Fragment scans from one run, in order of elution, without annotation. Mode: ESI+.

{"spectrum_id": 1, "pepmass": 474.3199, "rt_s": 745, "MZ": [155.1048,164.1075,184.0662,187.1462,196.9360,206.1145,206.1488,220.1628,221.1762,222.1783,250.1765,251.1780,253.1626,266.1745,267.1699,294.1718,332.2238,362.3071,408.2998,472.3233,472.7614,474.3137], "i": [0.10,0.15,0.07,0.08,0.09,0.07,0.09,0.09,0.19,0.12,0.31,0.11,0.08,0.15,0.13,0.09,0.08,0.16,0.09,0.10,0.10,1.00]}

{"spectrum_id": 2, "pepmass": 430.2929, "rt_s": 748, "MZ": [110.1054,150.1313,161.1357,166.0855,181.1671,226.9598,258.0786,279.1020,341.1815,343.1952,361.2715,371.2193,374.9403,387.2556,389.1950,389.2335,408.8174,411.2635,411.3523,427.3146,428.2991,430.2888], "i": [0.14,0.18,0.14,0.14,0.16,0.17,0.11,0.15,0.12,0.15,0.14,0.14,0.12,0.13,0.19,0.12,0.17,0.12,0.14,0.13,0.12,1.00]}

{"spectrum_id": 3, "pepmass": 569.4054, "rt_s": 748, "MZ": [161.1329,170.0081,200.1581,211.1507,217.0122,226.9536,282.1625,286.3031,287.1419,287.2397,321.2060,362.9150,401.0124,428.1914,431.3310,521.1948,550.5417,551.5005,552.3280,566.4221,567.4626,569.4000], "i": [0.13,0.11,0.14,0.11,0.12,0.15,0.10,0.14,0.10,0.13,0.11,0.11,0.10,0.13,0.11,0.12,0.12,0.12,0.10,0.24,0.11,1.00]}

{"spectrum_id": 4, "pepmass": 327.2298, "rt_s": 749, "MZ": [115.0761,125.0929,126.1010,135.1155,136.1214,158.9729,171.1804,197.0869,215.1749,216.8744,221.0798,247.2446,263.8946,285.2841,286.3170,287.3206,288.3200,305.8013,310.3107,325.0660,325.1772,327.2267], "i": [0.07,0.07,0.07,0.07,0.06,0.10,0.08,0.05,0.05,0.04,0.05,0.06,0.05,0.07,0.04,0.05,0.05,0.04,0.04,0.04,0.04,1.00]}

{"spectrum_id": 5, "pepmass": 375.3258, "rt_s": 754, "MZ": [135.0099,137.1287,163.0005,251.0647,296.2853,301.0522,306.8883,308.9417,313.2099,317.2876,327.2226,328.2301,330.9267,331.2237,334.2731,335.2599,336.1824,336.2956,340.2266,347.2590,373.2623,375.3248], "i": [0.12,0.11,0.11,0.08,0.07,0.08,0.09,0.10,0.10,0.07,0.10,0.11,0.10,0.07,0.08,0.13,0.06,0.07,0.08,0.12,0.09,1.00]}

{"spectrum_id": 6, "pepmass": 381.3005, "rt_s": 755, "MZ": [103.0591,105.0696,107.0838,122.1038,140.9863,148.0754,152.0077,157.0143,189.0022,202.0377,224.0816,238.9877,269.1123,288.2255,335.1613,337.3510,339.1846,341.1860,350.1615,357.2053,379.2897,381.2975], "i": [0.03,0.06,0.04,0.03,0.03,0.03,0.03,0.03,0.03,0.03,0.03,0.03,0.03,0.03,0.04,0.03,0.05,0.05,0.03,0.03,0.05,1.00]}

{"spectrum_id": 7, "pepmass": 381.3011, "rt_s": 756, "MZ": [105.0669,111.0387,112.1088,125.1329,155.0191,157.0067,159.0030,169.0364,170.9936,174.9884,199.0053,226.9536,227.0405,266.1040,339.1790,340.1860,341.1746,357.1925,359.1864,378.7921,379.2888,381.2966], "i": [0.06,0.03,0.03,0.03,0.03,0.04,0.03,0.04,0.06,0.04,0.04,0.03,0.03,0.03,0.12,0.03,0.08,0.05,0.03,0.03,0.06,1.00]}

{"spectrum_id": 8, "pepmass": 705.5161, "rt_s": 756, "MZ": [98.9807,120.0933,126.0049,181.9471,184.0722,186.0787,215.0727,285.1355,323.0061,340.9205,359.2250,360.2243,395.2058,556.4092,561.5163,563.5400,564.5439,649.0149,668.5886,702.3446,703.5720,705.5122], "i": [0.10,0.11,0.11,0.10,0.97,0.10,0.11,0.11,0.10,0.11,0.10,0.10,0.22,0.10,0.26,0.55,0.15,0.15,0.12,0.11,0.29,1.00]}

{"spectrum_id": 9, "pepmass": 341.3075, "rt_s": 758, "MZ": [124.1198,155.1494,178.0810,210.1858,259.0930,260.0934,285.2228,301.1210,301.2453,309.2108,323.2385,339.1919,339.2237,339.2840,341.3091], "i": [0.48,0.40,0.38,0.55,0.58,0.32,0.26,0.53,0.45,0.46,0.41,0.43,0.69,0.22,1.00]}

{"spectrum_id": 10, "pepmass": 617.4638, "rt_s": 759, "MZ": [149.9874,150.1703,249.0660,289.9384,291.9369,296.2337,316.9612,327.2440,343.1951,372.9544,374.0275,411.9377,415.9659,474.4894,475.9937,479.4312,534.1226,540.0064,557.1520,558.0126,597.6884,617.4584], "i": [0.06,0.06,0.05,0.09,0.05,0.05,0.06,0.05,0.06,0.06,0.06,0.07,0.06,0.07,0.18,0.05,0.06,0.23,0.06,0.07,0.07,1.00]}

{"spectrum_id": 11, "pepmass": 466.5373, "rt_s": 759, "MZ": [168.1036,214.2504,242.2847,251.0613,252.8397,255.9282,325.1377,332.1548,333.2874,384.4097,403.3151,413.8181,420.3331,423.3087,424.2100,439.8497,448.4140,449.3163,451.3223,463.3280,464.3401,466.5344], "i": [0.04,0.07,0.08,0.07,0.08,0.05,0.08,0.10,0.09,0.10,0.07,0.10,0.04,0.08,0.06,0.06,0.05,0.06,0.08,0.09,0.20,1.00]}

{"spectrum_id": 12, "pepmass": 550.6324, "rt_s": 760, "MZ": [150.1239,184.0724,200.9528,233.0684,277.2100,285.9324,297.3273,298.3556,337.8700,380.3934,383.2867,388.7609,392.3044,411.3841,412.2770,412.3799,463.1995,485.3977,510.3368,525.2917,547.3689,550.6254], "i": [0.11,0.12,0.12,0.11,0.12,0.11,0.12,0.17,0.14,0.12,0.11,0.15,0.12,0.14,0.11,0.15,0.11,0.13,0.11,0.12,0.14,1.00]}

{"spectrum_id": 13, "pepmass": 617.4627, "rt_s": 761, "MZ": [125.9893,150.1239,238.9260,267.9465,269.2231,272.9290,290.9316,311.9992,314.9978,357.2841,375.2948,392.0915,413.9678,435.9766,475.9941,478.9737,553.2823,558.0137,574.3478,579.0266,615.4703,617.4574], "i": [0.06,0.09,0.07,0.07,0.07,0.07,0.07,0.07,0.07,0.09,0.06,0.07,0.14,0.08,0.09,0.07,0.07,0.07,0.07,0.09,0.08,1.00]}

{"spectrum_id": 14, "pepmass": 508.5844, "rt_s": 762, "MZ": [109.1032,173.0812,183.0981,184.0661,184.8906,200.9556,226.9506,228.2416,253.1025,272.9192,282.3095,341.1520,346.1509,353.8429,373.2696,375.9814,408.8092,411.6550,432.2820,463.3195,483.1817,508.5821], "i": [0.15,0.12,0.11,0.10,0.09,0.14,0.10,0.10,0.17,0.16,0.13,0.14,0.11,0.12,0.10,0.11,0.09,0.16,0.09,0.09,0.16,1.00]}

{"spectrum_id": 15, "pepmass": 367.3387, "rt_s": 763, "MZ": [93.0684,105.0704,107.0817,109.1039,111.9887,144.0922,145.1017,147.1158,151.1523,157.1018,159.1166,161.1358,184.0724,185.1289,228.1846,255.2070,262.2484,264.2708,287.2802,330.1595,365.1350,367.3343], "i": [0.15,0.20,0.14,0.14,0.13,0.17,0.33,0.13,0.14,0.24,0.25,0.19,0.18,0.14,0.14,0.18,0.14,0.16,0.14,0.14,0.25,1.00]}

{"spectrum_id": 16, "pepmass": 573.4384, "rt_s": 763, "MZ": [131.0702,134.9999,174.9663,194.0811,195.1194,228.1395,243.2216,262.2581,277.2864,285.8989,381.2908,393.7644,441.1741,443.3378,530.5322,553.3248,554.3505,554.6832,569.9069,570.4153,571.4026,573.4305], "i": [0.11,0.12,0.14,0.13,0.12,0.11,0.11,0.20,0.13,0.14,0.11,0.17,0.11,0.11,0.14,0.19,0.13,0.13,0.12,0.11,0.12,1.00]}

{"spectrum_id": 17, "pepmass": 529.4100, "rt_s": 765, "MZ": [105.0751,187.0782,192.9404,200.9473,257.9284,288.9253,300.2515,358.3007,371.7526,381.3141,413.1465,430.3810,434.2914,442.9231,453.3288,463.1483,463.1997,499.4100,508.3804,512.2242,519.6649,529.4031], "i": [0.13,0.06,0.08,0.06,0.08,0.07,0.07,0.08,0.19,0.07,0.09,0.07,0.08,0.07,0.09,0.07,0.09,0.07,0.07,0.09,0.13,1.00]}

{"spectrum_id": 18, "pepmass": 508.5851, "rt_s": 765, "MZ": [107.9650,159.9682,162.0541,173.0802,217.9661,281.0705,284.2948,294.8653,316.0161,327.8168,341.0566,358.3082,369.1900,371.2693,381.3257,433.1806,469.2803,499.3482,506.0408,506.3139,507.0128,508.5796], "i": [0.09,0.07,0.09,0.09,0.08,0.09,0.12,0.08,0.08,0.09,0.08,0.06,0.07,0.15,0.06,0.07,0.10,0.09,0.10,0.08,0.09,1.00]}

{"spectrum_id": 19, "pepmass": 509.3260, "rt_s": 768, "MZ": [127.0728,142.9454,244.8472,279.1919,306.8885,328.0871,358.3082,372.9469,378.2618,381.2947,382.7456,410.7472,430.4594,437.2369,440.3092,444.8141,465.3181,474.4030,485.3015,499.8816,502.6040,509.3224], "i": [0.21,0.20,0.21,0.23,0.26,0.19,0.26,0.20,0.22,0.19,0.29,0.22,0.25,0.22,0.24,0.19,0.22,0.19,0.21,0.19,0.19,1.00]}

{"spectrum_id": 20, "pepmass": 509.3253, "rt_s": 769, "MZ": [141.1403,153.0988,158.9653,226.9505,324.3021,333.1893,362.2782,365.1247,371.2556,379.3887,380.2459,382.3677,384.3277,414.7700,445.9436,453.2014,465.3325,481.3067,489.5016,507.3195,507.5064,509.3225], "i": [0.34,0.28,0.37,0.38,0.34,0.41,0.45,0.31,0.31,0.25,0.30,0.27,0.31,0.28,0.32,0.35,0.31,0.25,0.31,0.30,0.33,1.00]}

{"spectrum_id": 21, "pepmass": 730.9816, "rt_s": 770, "MZ": [146.9844,154.1397,174.1012,184.0730,308.2966,533.3914,543.4881,544.4992,589.5586,590.5630,590.6639,591.5650,592.5807,668.4882,669.5031,699.4652,725.5487,727.5612,728.0712,728.4489,728.5571,730.9762], "i": [0.10,0.06,0.07,0.53,0.08,0.06,0.09,0.06,0.21,0.20,0.06,0.17,0.08,0.11,0.06,0.07,0.18,0.17,0.06,0.07,0.21,1.00]}

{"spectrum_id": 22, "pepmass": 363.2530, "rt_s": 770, "MZ": [149.0237,150.1288,158.9617,184.0661,226.9445,251.1231,262.9933,264.2761,265.1503,297.0048,298.0690,301.1037,315.8496,317.2802,357.2614,361.1615,363.2497], "i": [0.07,0.06,0.17,0.08,0.08,0.18,0.06,0.05,0.06,0.10,0.06,0.05,0.06,0.09,0.09,0.05,1.00]}

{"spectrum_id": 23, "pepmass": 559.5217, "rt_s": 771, "MZ": [148.9339,209.0851,216.9192,223.1039,226.9505,235.0901,252.9789,269.3080,272.1405,276.0217,301.2142,336.9268,353.2366,363.2371,421.9135,441.7591,479.9628,501.3818,503.3825,538.3484,557.3657,559.5158], "i": [0.13,0.10,0.11,0.10,0.19,0.12,0.14,0.13,0.10,0.12,0.10,0.13,0.14,0.13,0.12,0.13,0.14,0.10,0.12,0.11,0.20,1.00]}

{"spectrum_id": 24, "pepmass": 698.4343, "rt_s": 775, "MZ": [141.1616,184.0716,311.2969,336.9196,347.1700,358.9450,362.9241,382.3250,441.8723,560.5056,561.5254,575.5075,642.4406,664.4361,664.9375,665.2820,665.4398,665.9375,676.9302,694.9373,695.6570,695.9263], "i": [0.08,0.68,0.17,0.09,0.08,0.11,0.09,0.10,0.08,0.09,0.33,0.08,0.08,1.00,1.00,0.08,0.42,0.19,0.08,0.10,0.09,0.09]}

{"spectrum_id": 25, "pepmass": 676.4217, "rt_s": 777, "MZ": [171.0601,282.2871,331.9137,343.3004,353.3174,357.1810,375.2318,404.9304,505.3287,535.5259,641.5655,642.2815,642.4373,642.9413,643.4445,643.9459,644.4415,644.9470,653.4192,654.8610,673.4285,674.6261], "i": [0.05,0.06,0.05,0.05,0.05,0.05,0.05,0.06,0.05,0.05,0.05,0.06,1.00,0.89,0.39,0.15,0.06,0.09,0.09,0.05,0.06,0.05]}

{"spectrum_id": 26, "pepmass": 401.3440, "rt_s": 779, "MZ": [117.9605,121.0630,133.1037,159.1139,166.0632,171.1201,184.0746,185.0851,189.1413,201.1734,219.2156,250.9194,258.0083,264.2731,285.2534,302.1687,366.3245,368.9995,371.2662,371.7456,399.2570,401.3474], "i": [0.07,0.07,0.07,0.12,0.07,0.08,0.10,0.07,0.07,0.07,0.07,0.07,0.08,0.08,0.07,0.07,0.07,0.07,0.07,0.08,0.08,1.00]}

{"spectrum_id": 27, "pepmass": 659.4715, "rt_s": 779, "MZ": [210.1885,211.0955,238.0931,243.9542,245.2272,343.1884,357.2134,359.2228,455.0903,478.2528,522.5015,532.3785,556.4491,620.4226,620.5197,620.9086,621.9172,622.9115,623.9352,628.4172,657.4099,659.4767], "i": [0.21,0.23,0.18,0.18,0.25,0.18,0.22,0.22,0.20,0.18,0.19,0.25,0.20,0.40,0.22,0.25,0.19,0.26,0.27,0.19,0.26,1.00]}

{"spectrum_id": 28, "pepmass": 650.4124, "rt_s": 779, "MZ": [151.1566,185.9987,226.9571,264.0919,265.1732,309.0258,312.9777,328.9172,379.9326,503.3912,511.3706,580.4189,585.8350,596.3296,620.4146,620.5494,620.9202,621.4128,631.4841,647.4297,648.4858,648.6002], "i": [0.07,0.07,0.14,0.08,0.09,0.08,0.08,0.08,0.07,0.08,0.08,0.07,0.08,0.07,1.00,0.07,0.28,0.19,0.08,0.08,0.08,0.11]}

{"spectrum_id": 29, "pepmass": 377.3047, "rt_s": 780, "MZ": [136.1121,168.9175,226.9597,238.8985,240.9052,306.8987,317.2910,318.2809,350.1429,375.2758,375.3413,375.3802,377.3022], "i": [0.14,0.11,0.15,0.08,0.12,0.15,0.14,0.07,0.13,0.11,0.13,0.11,1.00]}

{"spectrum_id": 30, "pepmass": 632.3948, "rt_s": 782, "MZ": [121.0986,158.9591,192.0457,226.9542,252.8777,286.9766,319.2182,347.2144,363.9316,374.7476,493.4240,494.4226,557.8795,576.4040,582.8449,587.4327,598.2360,598.3964,598.8974,599.3995,599.9014,629.0828], "i": [0.05,0.04,0.05,0.05,0.05,0.05,0.04,0.05,0.05,0.05,0.16,0.06,0.05,0.06,0.05,0.05,0.05,1.00,0.61,0.30,0.11,0.06]}

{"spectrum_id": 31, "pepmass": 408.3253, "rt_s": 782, "MZ": [102.0915,113.1309,121.1008,135.0024,139.0017,153.0052,198.1836,217.9542,242.2881,251.2347,252.8746,265.2671,287.2329,317.2200,319.2990,325.2202,329.2487,336.3296,337.3241,398.3347,406.3944,408.3240], "i": [0.07,0.07,0.07,0.06,0.07,0.06,0.06,0.06,0.06,0.07,0.07,0.05,0.09,0.07,0.07,0.07,0.08,0.11,0.06,0.06,0.06,1.00]}

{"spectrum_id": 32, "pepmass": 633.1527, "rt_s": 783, "MZ": [123.1119,135.1156,158.9630,170.1588,194.1255,241.1957,243.1313,266.1692,285.1088,301.2145,314.1789,320.2296,323.2030,329.2451,331.1440,342.2154,564.4423,576.8738,630.5510,631.4079,631.4810,633.1489], "i": [0.12,0.15,0.13,0.13,0.12,0.18,0.13,0.17,0.12,0.15,0.12,0.12,0.12,0.28,0.13,0.12,0.16,0.13,0.19,0.22,0.76,1.00]}

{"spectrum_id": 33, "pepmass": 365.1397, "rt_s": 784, "MZ": [150.1289,158.9580,165.0574,184.8826,201.1646,219.0105,226.9511,239.0924,243.1034,261.2182,323.2317,345.2114,361.1203,363.0668,363.1484,363.2451,365.1348], "i": [0.11,0.13,0.09,0.09,0.13,0.11,0.07,0.07,0.08,0.09,0.07,0.10,0.04,0.08,0.08,0.08,1.00]}

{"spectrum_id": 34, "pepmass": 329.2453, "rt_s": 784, "MZ": [109.1118,151.1476,158.9606,217.2116,218.8663,248.1908,267.2614,268.2722,272.2525,285.1056,285.2802,286.1987,286.2807,287.2771,290.2531,303.2906,304.2967,305.3007,312.1332,327.2295,327.3056,329.2429], "i": [0.06,0.04,0.06,0.07,0.05,0.05,0.04,0.05,0.07,0.07,0.05,0.06,0.15,0.05,0.06,0.03,0.05,0.04,0.04,0.19,0.08,1.00]}

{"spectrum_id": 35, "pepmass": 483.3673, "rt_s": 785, "MZ": [172.1167,174.9901,181.0842,195.0417,201.0547,223.0997,226.1840,256.2948,265.9648,282.8954,329.1841,329.2479,381.3144,408.2386,443.3088,445.3014,445.3476,480.3521,480.5448,481.3559,481.5516,483.3638], "i": [0.07,0.08,0.10,0.07,0.07,0.07,0.08,0.06,0.07,0.07,0.07,0.07,0.07,0.08,0.07,0.08,0.09,0.08,0.23,0.12,0.20,1.00]}

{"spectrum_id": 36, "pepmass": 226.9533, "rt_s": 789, "MZ": [114.1238,115.0911,118.9771,131.0724,140.9702,143.9602,145.0158,145.9520,149.1162,156.9993,158.9679,184.9989,185.9909,189.1198], "i": [0.48,0.64,0.49,0.82,0.68,0.68,0.95,0.64,0.30,1.00,0.44,0.57,0.73,0.64]}

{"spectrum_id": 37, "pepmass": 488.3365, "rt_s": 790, "MZ": [135.0045,204.1108,207.1358,216.9184,236.9308,268.9523,301.9920,339.1517,352.8977,365.1476,371.3228,402.4723,431.3501,446.4061,446.9571,449.2911,462.2578,463.2939,477.3419,485.3847,488.3328], "i": [0.01,0.01,0.01,0.01,0.01,0.01,0.01,0.01,0.01,0.01,0.01,0.01,0.01,0.01,0.01,0.01,0.01,0.01,0.01,0.01,1.00]}

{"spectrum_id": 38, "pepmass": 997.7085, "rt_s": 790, "MZ": [135.0022,150.1264,227.9501,261.9584,315.0050,320.8636,365.1629,436.1388,459.3187,468.5217,474.9362,522.6003,542.4963,595.4331,667.4934,715.2886,722.9309,735.4901,810.5935,858.6133,951.4605,997.6995], "i": [0.12,0.11,0.11,0.09,0.10,0.09,0.11,0.10,0.10,0.09,0.10,0.13,0.20,0.10,0.10,0.10,0.10,0.13,0.14,0.10,0.13,1.00]}

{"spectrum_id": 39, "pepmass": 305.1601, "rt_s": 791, "MZ": [149.1307,163.1452,216.1569,218.9220,297.1319,303.1517,303.1829,305.1577], "i": [0.10,0.08,0.06,0.09,0.07,0.08,0.07,1.00]}

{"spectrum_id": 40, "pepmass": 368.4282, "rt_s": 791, "MZ": [95.0836,107.9691,123.9403,130.9881,144.0802,147.0069,158.9704,160.0739,188.1495,192.1865,195.1721,201.1645,204.0539,215.1808,233.0806,234.2305,264.8297,301.2040,325.2167,325.3280,366.1469,368.4229], "i": [0.04,0.09,0.05,0.04,0.05,0.04,0.05,0.05,0.04,0.06,0.05,0.04,0.04,0.04,0.05,0.04,0.04,0.04,0.07,0.04,0.06,1.00]}

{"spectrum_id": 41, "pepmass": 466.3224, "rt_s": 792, "MZ": [133.0828,162.9978,177.0070,192.9210,209.1111,238.2314,242.2878,260.9351,265.9515,270.9863,349.3351,375.2409,380.3935,394.3489,419.7377,424.0047,462.3262,463.3027,463.3391,464.3053,464.7900,466.3192], "i": [0.02,0.02,0.02,0.02,0.01,0.02,0.02,0.01,0.01,0.01,0.02,0.02,0.02,0.01,0.02,0.01,0.01,0.02,0.02,0.01,0.02,1.00]}

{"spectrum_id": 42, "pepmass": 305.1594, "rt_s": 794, "MZ": [107.0900,165.1264,265.8734,269.2430,303.1380,303.3023,305.1566], "i": [0.11,0.08,0.07,0.09,0.16,0.16,1.00]}

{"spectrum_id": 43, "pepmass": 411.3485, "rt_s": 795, "MZ": [144.0707,171.0061,189.0159,189.1308,203.1482,213.9390,214.2506,216.9243,301.1420,380.3394,394.2978,397.2831,408.1981,408.3871,409.3167,411.3427], "i": [0.17,0.18,0.19,0.21,0.17,0.14,0.28,0.17,0.47,0.25,0.14,0.11,0.15,0.10,0.13,1.00]}

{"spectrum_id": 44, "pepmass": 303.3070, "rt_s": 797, "MZ": [135.1133,154.1028,180.1427,240.1615,273.1398,289.1793,301.1527], "i": [0.54,0.68,0.92,0.44,0.61,0.61,1.00]}

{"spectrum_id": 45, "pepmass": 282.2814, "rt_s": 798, "MZ": [111.1165,119.0793,130.9951,156.1378,210.1140,226.9478,232.0550,238.9048,241.0942,266.2504,266.2747,267.2971,271.1241,280.2072], "i": [0.84,0.61,0.80,0.64,1.00,0.59,0.59,0.70,0.70,0.36,0.69,0.45,0.39,0.65]}

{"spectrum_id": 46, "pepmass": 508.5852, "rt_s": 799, "MZ": [120.9870,142.0023,234.8951,234.9561,251.0803,254.2913,258.0755,269.9455,283.1161,306.8952,319.2971,360.3378,422.2246,441.3079,448.3384,461.3086,468.3022,490.4446,505.4769,506.3588,506.5734,508.5794], "i": [0.08,0.07,0.08,0.07,0.09,0.09,0.10,0.06,0.08,0.16,0.07,0.07,0.08,0.10,0.07,0.07,0.06,0.06,0.08,0.07,0.07,1.00]}

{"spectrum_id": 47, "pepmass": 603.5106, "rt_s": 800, "MZ": [107.9609,134.9999,150.1291,166.9805,226.9537,234.1453,235.1330,237.8630,267.1375,301.1661,303.1968,315.2347,362.9215,376.3135,401.2556,494.5741,522.5998,560.5788,563.4470,601.4365,601.4841,603.5040], "i": [0.06,0.11,0.06,0.07,0.06,0.06,0.06,0.06,0.07,0.06,0.06,0.06,0.06,0.06,0.06,0.05,0.05,0.07,0.08,0.09,0.11,1.00]}

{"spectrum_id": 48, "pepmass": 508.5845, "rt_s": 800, "MZ": [158.9956,174.9847,200.9586,203.0290,219.0988,248.1624,256.2978,257.2992,268.3000,270.9797,306.8987,315.0016,338.3423,352.1680,374.2355,421.2151,425.2931,469.2242,469.3277,474.3163,505.3503,508.5816], "i": [0.07,0.06,0.09,0.08,0.07,0.07,0.08,0.06,0.07,0.06,0.06,0.07,0.06,0.06,0.10,0.07,0.07,0.06,0.06,0.08,0.08,1.00]}

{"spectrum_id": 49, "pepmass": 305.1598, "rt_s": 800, "MZ": [158.9604,168.0108,234.0087,236.9155,259.2085,260.1193,264.1987,287.1251,303.1518,305.1569], "i": [0.07,0.07,0.06,0.05,0.09,0.07,0.07,0.05,0.06,1.00]}

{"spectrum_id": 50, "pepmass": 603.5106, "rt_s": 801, "MZ": [135.0014,150.1306,173.0786,195.1027,216.9242,235.1329,244.8440,270.9751,315.1498,362.9338,400.8330,437.3781,449.3669,464.4206,505.2664,535.3698,546.3853,600.9548,601.3352,601.4406,601.5213,603.5038], "i": [0.22,0.13,0.14,0.17,0.11,0.13,0.13,0.11,0.11,0.11,0.12,0.11,0.13,0.12,0.11,0.15,0.13,0.17,0.14,0.13,0.14,1.00]}

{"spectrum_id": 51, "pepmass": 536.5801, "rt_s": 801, "MZ": [130.1285,135.0045,196.1771,209.1513,213.1914,257.0916,264.2697,265.9677,270.9796,281.1685,282.2782,284.2923,336.9342,340.3695,354.9031,454.7874,466.2327,495.3059,520.5073,521.5491,534.4336,536.5784], "i": [0.10,0.11,0.15,0.10,0.10,0.15,0.20,0.11,0.10,0.12,0.23,0.11,0.10,0.10,0.12,0.10,0.10,0.12,0.11,0.12,0.11,1.00]}

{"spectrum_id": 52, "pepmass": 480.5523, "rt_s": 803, "MZ": [136.0308,150.1313,192.1010,196.0963,226.9507,241.2698,243.9418,263.1677,270.3118,284.9138,310.2302,320.2081,343.8814,358.9036,410.8440,413.3355,439.1115,477.2942,478.3437,478.4079,478.7954,480.5490], "i": [0.07,0.06,0.06,0.06,0.10,0.06,0.08,0.08,0.09,0.06,0.06,0.06,0.08,0.07,0.05,0.06,0.07,0.05,0.22,0.06,0.07,1.00]}

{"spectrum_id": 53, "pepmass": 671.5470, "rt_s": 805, "MZ": [107.9671,135.0048,226.9519,233.1932,242.9855,243.9357,283.1664,283.2638,344.3393,360.2246,363.3323,369.9055,465.2281,474.9346,531.7937,548.8353,603.4753,611.4340,612.4432,668.6274,669.6187,671.5430], "i": [0.16,0.16,0.28,0.17,0.15,0.17,0.15,0.25,0.17,0.19,0.19,0.16,0.17,0.16,0.16,0.16,0.18,0.19,0.20,0.50,0.44,1.00]}

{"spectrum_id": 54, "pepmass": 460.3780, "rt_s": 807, "MZ": [129.9857,200.9530,226.9538,243.9420,249.0663,255.0060,265.9679,306.8912,326.8916,336.9272,347.1665,390.9067,393.2119,395.2786,411.3647,418.3366,439.3536,440.4431,441.3415,441.4313,457.3198,460.3750], "i": [0.12,0.12,0.12,0.11,0.09,0.13,0.25,0.13,0.13,0.08,0.09,0.14,0.09,0.12,0.11,0.08,0.09,0.12,0.11,0.12,0.14,1.00]}

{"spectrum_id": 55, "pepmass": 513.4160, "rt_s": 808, "MZ": [135.0023,144.0397,158.9683,226.9501,244.9733,254.9838,274.8000,306.8884,309.9921,381.2910,429.3002,442.8647,445.0116,449.2957,454.7836,477.3511,510.4245,510.5737,511.4009,511.5536,511.5852,513.4128], "i": [0.01,0.02,0.01,0.03,0.01,0.01,0.01,0.01,0.01,0.01,0.02,0.02,0.01,0.01,0.01,0.01,0.01,0.01,0.02,0.01,0.01,1.00]}

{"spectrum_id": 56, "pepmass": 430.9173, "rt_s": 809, "MZ": [150.1241,158.9621,184.8908,203.1795,225.1615,226.9533,227.1817,227.9473,294.9406,306.8953,359.1678,362.9191,384.9683,388.0867,389.2166,411.3527,412.3588,429.3040,429.3742], "i": [0.09,0.11,0.11,0.09,0.10,1.00,0.09,0.10,0.07,0.06,0.06,0.05,0.06,0.07,0.07,0.08,0.06,0.05,0.11]}

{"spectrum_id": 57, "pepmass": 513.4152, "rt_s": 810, "MZ": [132.0792,158.9630,195.9933,226.8398,227.9773,243.9550,244.9283,270.9733,309.9429,311.1774,342.8821,375.9393,379.8505,379.9087,394.2148,429.3372,447.3909,509.5749,510.3794,511.3966,511.5742,513.4109], "i": [0.12,0.16,0.07,0.10,0.08,0.10,0.10,0.08,0.07,0.08,0.07,0.08,0.07,0.15,0.07,0.07,0.09,0.08,0.07,0.21,0.11,1.00]}

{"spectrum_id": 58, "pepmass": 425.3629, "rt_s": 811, "MZ": [135.0035,137.0541,159.1211,163.1072,173.8310,218.9133,219.9244,226.9570,286.9566,293.1149,347.3000,354.6711,366.1411,392.2101,395.2864,420.7083,423.3255,425.3569], "i": [0.09,0.06,0.10,0.07,0.05,0.07,0.07,0.09,0.04,0.06,0.05,0.07,0.04,0.07,0.06,0.04,0.05,1.00]}

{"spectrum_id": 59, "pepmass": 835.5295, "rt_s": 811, "MZ": [121.1031,146.9817,158.9655,173.0783,174.0807,175.1230,184.0717,226.9480,289.0033,430.9196,441.2370,445.2803,533.3737,564.3715,638.4473,651.5783,685.4400,748.5359,767.8004,770.8640,832.5796,833.6274], "i": [0.02,0.04,0.02,1.00,0.13,0.03,0.10,0.03,0.02,0.04,0.03,0.03,0.02,0.02,0.02,0.04,0.04,0.02,0.02,0.03,0.06,0.03]}

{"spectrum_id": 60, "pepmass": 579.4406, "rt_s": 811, "MZ": [135.0046,175.9550,196.0407,206.8925,209.0833,215.2218,229.1041,242.9607,270.9772,281.2441,291.1556,318.0573,323.3176,342.3303,362.9456,375.9393,516.4445,576.3390,576.4346,576.5206,576.8790,579.4352], "i": [0.13,0.12,0.13,0.12,0.15,0.11,0.10,0.14,0.14,0.11,0.12,0.13,0.12,0.12,0.16,0.12,0.12,0.14,0.12,0.16,0.14,1.00]}

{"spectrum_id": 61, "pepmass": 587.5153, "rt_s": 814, "MZ": [111.0410,135.0023,150.1314,164.9169,184.8908,200.9474,202.0916,245.1495,250.1227,250.1777,251.1812,285.2265,327.2227,367.0710,380.9374,419.2571,545.0980,549.4324,584.5139,585.3882,585.4285,587.5070], "i": [0.11,0.13,0.13,0.13,0.17,0.11,0.11,0.11,0.14,1.00,0.18,0.10,0.11,0.12,0.11,0.10,0.11,0.11,0.10,0.15,0.18,0.50]}

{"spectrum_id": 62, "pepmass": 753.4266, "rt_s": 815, "MZ": [120.9685,146.9817,164.0091,177.0283,184.0749,193.1533,216.9272,226.9488,247.2352,348.0197,352.9002,470.3974,539.1987,565.4070,613.5692,685.4350,686.4339,687.4366,693.9103,749.5154,750.5333,751.5316], "i": [0.10,0.06,0.05,0.05,0.07,0.05,0.06,0.09,0.05,0.06,0.05,0.06,0.05,0.06,0.05,1.00,0.43,0.16,0.06,0.18,0.08,0.09]}

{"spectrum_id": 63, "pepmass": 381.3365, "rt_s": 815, "MZ": [107.9608,148.1190,175.0347,184.8933,226.9539,227.9531,243.9449,245.9133,246.0226,253.1975,291.2777,315.2029,320.9492,337.2961,340.3586,378.8541,379.1331,379.3307,381.3336], "i": [0.04,0.06,0.05,0.04,0.07,0.04,0.02,0.06,0.05,0.06,0.04,0.05,0.05,0.04,0.04,0.02,0.03,0.04,1.00]}

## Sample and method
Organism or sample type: Veillonella oral taxon 158
MS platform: maXis
This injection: material: biofilm extract
Title: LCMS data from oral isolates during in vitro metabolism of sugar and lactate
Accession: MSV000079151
